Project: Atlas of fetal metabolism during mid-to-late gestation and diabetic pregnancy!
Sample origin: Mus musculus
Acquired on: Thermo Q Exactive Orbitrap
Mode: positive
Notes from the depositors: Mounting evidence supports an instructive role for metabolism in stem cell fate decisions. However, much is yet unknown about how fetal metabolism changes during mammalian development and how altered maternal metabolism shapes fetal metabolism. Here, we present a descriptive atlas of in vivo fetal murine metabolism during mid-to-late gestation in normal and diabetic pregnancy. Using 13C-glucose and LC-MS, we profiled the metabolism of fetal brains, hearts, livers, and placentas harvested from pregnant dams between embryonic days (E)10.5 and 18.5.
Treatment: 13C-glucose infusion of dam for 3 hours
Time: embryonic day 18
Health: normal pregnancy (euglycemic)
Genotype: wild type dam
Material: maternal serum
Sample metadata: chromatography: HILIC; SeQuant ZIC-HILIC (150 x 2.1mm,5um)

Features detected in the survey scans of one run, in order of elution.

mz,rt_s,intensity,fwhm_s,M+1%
216.909,1183,4.6e3,32,-
176.875,1187,1.2e5,43,-
94.930,1187,6.5e4,64,-
156.945,1187,3.6e4,83,-
238.890,1187,2.2e4,50,-
96.928,1187,1.0e4,64,-
300.893,1187,1.0e4,75,-
316.867,1187,9.6e3,54,-
344.882,1187,8.1e3,61,-
322.901,1187,7.6e3,75,-
160.847,1187,5.4e3,36,-
218.859,1187,5.1e3,32,-
186.123,1187,5.1e3,183,-
180.903,1190,1.9e4,90,-
212.911,1190,6.9e3,47,-
212.071,1190,6.0e3,40,-
371.988,1190,5.8e3,36,-
560.774,1190,5.2e3,47,-
556.803,1190,4.7e3,47,-
394.844,1194,1.8e4,50,-
172.919,1194,1.4e4,50,-
218.042,1194,1.4e4,90,-
196.877,1194,1.4e4,54,-
200.935,1194,1.3e4,72,-
278.911,1194,9.6e3,75,-
182.948,1194,5.8e3,64,-
177.085,1194,4.6e3,201,-
338.876,1194,4.3e3,43,-
294.884,1194,3.9e3,25,-
234.922,1197,1.8e4,57,-
212.940,1197,9.9e3,61,-
212.052,1197,9.8e3,147,-
356.014,1197,8.0e3,75,-
157.979,1197,7.2e3,82,-
220.895,1197,6.0e3,140,-
210.071,1197,4.9e3,82,-
134.081,1197,4.7e3,101,-
282.895,1197,4.6e3,46,-
492.767,1197,4.5e3,29,-
538.794,1197,4.3e3,61,-
115.095,1197,4.1e3,28,-
151.086,1197,4.1e3,21,-
211.956,1201,1.7e4,75,-
174.895,1201,7.3e3,47,-
351.130,1201,4.7e3,58,-
235.956,1205,1.2e4,61,-
372.861,1205,7.4e3,32,-
544.801,1205,4.9e3,100,-
356.888,1208,2.2e4,68,-
378.871,1208,1.9e4,79,-
454.811,1208,1.5e4,57,-
394.872,1208,8.0e3,82,-
313.932,1208,7.8e3,117,-
406.849,1208,7.3e3,39,-
450.838,1208,6.1e3,29,-
472.820,1208,5.4e3,29,-
328.873,1208,4.6e3,29,-
101.071,1208,4.5e3,149,-
291.930,1208,4.4e3,22,-
194.942,1208,3.9e3,22,-
142.026,1212,2.5e4,86,-
312.899,1212,2.2e4,65,-
158.921,1212,1.8e4,68,-
212.131,1212,1.8e4,43,-
316.896,1212,6.2e3,47,-
216.924,1212,4.7e3,25,-
540.829,1212,4.7e3,54,-
219.026,1212,4.4e3,54,-
298.898,1212,4.2e3,29,-
289.933,1215,2.8e4,68,-
438.837,1215,2.2e4,196,-
367.910,1215,1.9e4,68,-
290.917,1215,1.6e4,57,-
391.909,1215,6.6e3,71,-
416.853,1215,5.2e3,47,-
211.067,1215,4.4e3,36,-
368.893,1215,4.3e3,39,-
390.875,1219,2.4e4,75,-
434.865,1219,2.2e4,78,-
552.833,1219,6.3e3,148,-
478.828,1219,4.5e3,47,-
294.901,1219,4.3e3,50,-
468.853,1223,7.8e3,103,-
300.200,1223,3.7e3,57,-
212.015,1230,2.8e4,32,-
212.103,1233,2.5e4,165,-
212.115,1233,9.2e3,53,-
554.811,1233,7.3e3,154,-
187.096,1237,3.9e3,21,-
212.127,1240,3.5e4,93,-
115.095,1240,4.1e3,32,-
330.200,1240,3.7e3,50,-
149.059,1244,4.3e3,134,-
331.000,1244,3.8e3,29,-
163.075,1248,3.9e3,50,-
154.086,1248,3.6e3,50,-
275.942,1251,1.2e4,161,-
120.023,1255,1.9e4,328,-
278.927,1255,7.8e3,154,-
161.050,1255,3.8e3,43,-
335.156,1255,3.3e3,21,-
274.943,1258,3.3e4,161,-
300.922,1258,2.1e4,164,-
362.896,1258,1.4e4,165,-
406.886,1258,1.0e4,168,-
221.979,1258,4.8e3,122,-
284.919,1258,3.9e3,25,-
151.086,1258,3.8e3,25,-
212.012,1262,3.9e4,53,-
218.948,1262,2.6e4,193,-
76.040,1262,2.6e4,223,-
212.054,1262,1.1e4,25,-
138.070,1262,8.1e3,186,-
458.884,1262,8.0e3,157,-
308.090,1262,5.6e3,144,-
141.065,1262,4.1e3,56,-
355.908,1262,3.8e3,21,-
297.959,1265,4.6e4,188,-
212.125,1265,3.4e4,25,-
240.047,1265,1.1e4,205,-
282.924,1265,1.1e4,147,-
316.990,1265,7.8e3,147,-
511.900,1265,6.3e3,129,-
656.806,1265,5.7e3,122,-
299.956,1265,5.3e3,136,-
220.177,1265,4.8e3,120,-
186.911,1265,4.1e3,49,-
171.053,1265,4.0e3,42,-
158.000,1265,3.9e3,24,-
216.122,1265,3.9e3,35,-
219.982,1269,4.9e4,165,-
145.018,1269,2.4e4,352,-
180.002,1269,1.3e4,151,-
102.013,1269,8.9e3,324,-
144.042,1269,7.5e3,298,-
223.979,1269,7.5e3,168,-
115.075,1269,7.3e3,355,-
133.097,1269,5.6e3,154,-
335.943,1269,4.2e3,70,-
338.906,1269,3.7e3,90,-
198.000,1272,5.2e4,161,-
212.174,1272,3.7e4,18,-
142.005,1272,2.9e4,312,-
215.015,1272,1.4e4,183,-
274.958,1272,1.3e4,160,-
222.945,1272,1.2e4,168,-
297.924,1272,4.3e3,104,-
187.107,1272,4.1e3,105,-
178.968,1276,2.2e4,154,-
173.092,1276,2.2e4,107,-
422.862,1276,1.6e4,199,-
334.960,1276,7.2e3,163,-
160.060,1276,5.7e3,161,-
462.855,1276,4.5e3,147,-
198.112,1276,4.4e3,85,-
418.891,1279,4.4e4,173,-
213.094,1279,1.8e4,64,-
257.966,1279,1.2e4,177,-
81.017,1279,7.0e3,318,-
338.893,1279,6.1e3,130,-
336.951,1279,5.6e3,129,-
380.896,1279,4.6e3,70,-
169.085,1279,4.5e3,99,-
349.066,1279,3.8e3,42,-
278.940,1279,3.8e3,38,-
163.029,1283,2.4e4,301,-
164.929,1283,1.9e4,188,-
235.977,1283,7.0e3,147,-
225.122,1283,4.6e3,80,-
280.898,1283,4.2e3,112,-
151.086,1283,4.2e3,66,-
159.101,1283,4.2e3,140,-
416.920,1283,4.0e3,52,-
200.164,1283,3.8e3,42,-
437.894,1286,7.4e3,129,-
244.932,1286,5.2e3,98,-
136.042,1286,4.8e3,137,-
176.961,1286,4.5e3,94,-
294.055,1286,3.8e3,67,-
212.063,1290,3.3e4,38,-
188.175,1290,1.8e4,112,-
306.927,1290,7.7e3,201,-
355.945,1290,6.2e3,126,-
198.016,1290,6.2e3,144,-
275.992,1290,5.7e3,122,-
466.926,1290,5.5e3,115,-
199.997,1290,5.4e3,147,-
390.011,1290,4.7e3,115,-
188.091,1290,4.6e3,159,-
95.061,1290,4.4e3,59,-
119.039,1294,1.4e5,300,-
197.016,1294,1.3e5,161,-
250.993,1294,8.1e4,154,-
142.948,1294,3.1e4,178,-
156.002,1294,2.0e4,147,-
538.837,1294,1.5e4,149,-
256.982,1294,1.2e4,181,-
191.110,1294,6.2e3,284,-
462.144,1294,6.1e3,325,-
142.938,1294,4.7e3,83,-
115.095,1294,4.7e3,49,-
134.081,1294,4.6e3,111,-
161.092,1294,4.5e3,90,-
163.053,1294,3.3e3,28,-
195.982,1297,5.8e4,157,-
274.993,1297,5.1e4,177,-
374.902,1297,5.0e4,170,16
296.925,1297,3.9e4,164,-
340.914,1297,2.9e4,161,-
260.942,1297,8.6e3,136,-
118.005,1297,8.2e3,287,-
379.898,1297,6.0e3,122,-
200.950,1297,5.3e3,137,-
212.177,1300,4.7e4,79,-
212.132,1300,1.6e4,21,-
212.137,1300,1.3e4,143,-
347.980,1300,1.1e4,156,-
360.901,1300,8.5e3,140,-
572.824,1300,7.4e3,146,-
690.793,1300,5.3e3,119,-
332.052,1300,5.0e3,126,-
176.127,1300,4.3e3,87,-
240.918,1300,4.1e3,91,-
498.845,1300,4.1e3,59,-
279.092,1300,3.9e3,66,-
215.157,1300,3.8e3,52,-
212.060,1304,4.2e4,91,-
328.909,1304,3.8e3,32,-
199.979,1307,1.7e4,154,-
262.937,1307,9.5e3,211,-
277.968,1307,8.3e3,140,-
178.956,1307,4.8e3,133,-
216.122,1307,4.3e3,28,-
163.075,1307,3.7e3,42,-
252.977,1311,4.5e3,112,-
330.200,1311,4.0e3,14,-
221.073,1311,3.7e3,45,-
210.061,1314,6.4e3,150,-
252.990,1314,5.6e3,129,-
178.992,1314,5.0e3,90,-
212.069,1314,4.6e3,31,-
187.096,1314,4.4e3,62,-
351.936,1318,7.5e4,166,13
453.880,1318,4.4e3,87,-
118.052,1318,4.2e3,21,-
374.943,1318,4.1e3,101,-
355.908,1318,3.8e3,31,-
284.196,1321,3.0e4,223,-
216.047,1321,2.2e4,161,-
212.073,1321,9.2e3,126,-
308.998,1321,7.8e3,129,-
171.172,1321,6.2e3,143,-
331.943,1321,6.2e3,126,-
143.070,1321,4.3e3,158,-
173.016,1325,5.0e4,157,-
212.125,1325,3.6e4,21,-
95.040,1325,1.5e4,183,-
450.009,1325,9.7e3,177,-
348.977,1325,7.6e3,136,-
454.867,1325,6.8e3,133,-
188.024,1325,6.1e3,165,-
394.966,1325,6.0e3,129,-
212.118,1325,5.8e3,84,-
171.088,1325,5.8e3,120,-
205.118,1325,5.1e3,158,-
359.916,1325,4.7e3,112,-
254.063,1325,4.5e3,122,-
88.058,1325,4.3e3,108,-
108.044,1325,3.9e3,45,-
234.966,1325,3.5e3,24,-
273.959,1328,1.1e5,161,-
212.011,1328,4.2e4,17,-
233.967,1328,3.3e4,164,-
200.931,1328,1.3e4,139,-
251.992,1328,8.7e3,136,-
275.956,1328,8.2e3,150,-
113.060,1328,6.0e3,315,-
185.092,1328,4.6e3,150,-
175.989,1328,4.4e3,42,-
294.055,1328,4.4e3,31,-
294.024,1331,1.6e4,164,-
352.970,1331,1.1e4,156,-
174.013,1331,1.1e4,147,-
153.090,1331,5.9e3,283,-
137.080,1331,5.3e3,154,-
96.024,1331,5.2e3,144,-
201.112,1331,5.2e3,269,-
174.000,1335,4.7e4,157,-
251.977,1335,4.3e4,171,-
277.956,1335,2.4e4,177,-
196.966,1335,1.8e4,165,-
130.050,1335,1.1e4,352,-
155.990,1335,1.1e4,164,-
352.919,1335,8.9e3,167,-
150.076,1335,6.2e3,283,-
164.024,1335,6.2e3,161,-
315.078,1335,6.2e3,119,-
84.045,1335,5.7e3,312,-
201.123,1335,5.4e3,290,-
220.177,1335,5.3e3,38,-
253.966,1335,5.3e3,133,-
354.034,1335,4.6e3,126,-
416.920,1335,4.5e3,21,-
169.085,1335,4.2e3,45,-
213.995,1335,4.2e3,49,-
346.980,1339,6.7e4,170,-
195.977,1339,2.1e4,157,-
139.029,1339,1.3e4,215,-
239.013,1339,6.4e3,151,-
199.013,1339,4.9e3,97,-
567.978,1339,4.1e3,111,-
121.019,1342,2.9e4,237,-
373.943,1342,2.5e4,173,-
162.045,1342,1.2e4,272,-
384.904,1342,1.1e4,164,-
313.953,1342,9.3e3,143,-
471.881,1342,8.7e3,129,-
419.891,1342,7.0e3,147,-
191.027,1342,6.7e3,147,-
298.958,1342,5.8e3,134,-
271.089,1342,5.6e3,144,-
202.106,1342,5.6e3,212,-
415.912,1342,5.6e3,108,-
295.966,1342,5.4e3,87,-
300.200,1342,4.9e3,72,-
420.888,1342,4.8e3,34,-
129.091,1342,4.4e3,201,-
187.132,1342,3.4e3,38,-
269.003,1345,3.7e4,111,-
378.899,1345,3.6e4,173,-
516.855,1345,5.8e3,122,-
198.096,1349,1.3e4,267,-
145.049,1349,5.3e3,179,-
135.066,1355,1.8e4,230,-
202.068,1359,2.2e4,157,-
126.052,1359,1.8e4,153,-
166.974,1359,1.7e4,180,-
536.861,1359,1.2e4,163,-
159.995,1359,8.5e3,143,-
226.097,1359,7.0e3,332,-
524.855,1359,6.5e3,147,-
224.127,1359,5.7e3,322,-
256.058,1362,5.5e4,170,-
212.033,1362,2.2e4,173,-
318.937,1362,2.0e4,51,-
339.263,1362,1.5e4,17,-
296.050,1362,1.5e4,51,-
496.868,1362,8.6e3,152,-
204.159,1362,6.1e3,167,-
257.152,1365,6.2e4,182,-
313.982,1365,1.9e4,82,-
311.944,1365,1.8e4,169,-
220.924,1365,1.1e4,167,-
140.959,1365,1.1e4,54,-
340.040,1365,1.1e4,43,-
126.055,1365,1.0e4,201,-
428.274,1365,9.4e3,20,-
218.936,1365,9.0e3,47,-
203.052,1365,8.1e3,180,-
663.965,1365,7.4e3,41,-
452.879,1369,3.4e4,152,-
215.093,1369,2.4e4,252,-
335.156,1369,1.0e4,47,-
278.902,1369,9.2e3,54,-
212.175,1372,4.2e4,37,-
375.936,1372,4.0e4,166,18
122.081,1372,3.9e4,355,-
212.111,1372,9.4e3,51,-
749.991,1372,8.5e3,24,-
192.159,1372,7.2e3,398,-
545.996,1376,1.9e4,145,-
275.977,1376,1.0e4,170,-
432.884,1376,9.1e3,44,-
370.981,1379,2.9e4,40,-
212.108,1379,1.3e4,245,-
212.052,1379,1.3e4,162,-
280.982,1379,1.1e4,162,-
308.090,1379,9.8e3,17,-
212.130,1382,4.1e4,47,-
212.178,1382,2.9e4,45,-
212.073,1382,1.2e4,41,-
299.257,1382,7.7e3,27,-
347.964,1382,6.2e3,159,-
143.039,1386,1.8e5,41,4
162.070,1386,1.6e4,320,-
221.016,1386,1.5e4,37,-
212.114,1386,1.4e4,47,-
541.041,1386,1.2e4,37,-
136.042,1386,7.5e3,30,-
399.889,1386,6.9e3,72,-
412.887,1386,6.4e3,55,-
315.157,1389,4.2e4,34,-
213.094,1389,2.6e4,75,-
445.163,1389,1.2e4,44,-
316.283,1389,9.9e3,30,-
228.195,1392,2.3e5,37,14
432.236,1392,1.3e5,41,23
290.268,1392,1.2e5,41,20
278.210,1392,9.2e4,37,18
238.179,1392,7.6e4,40,-
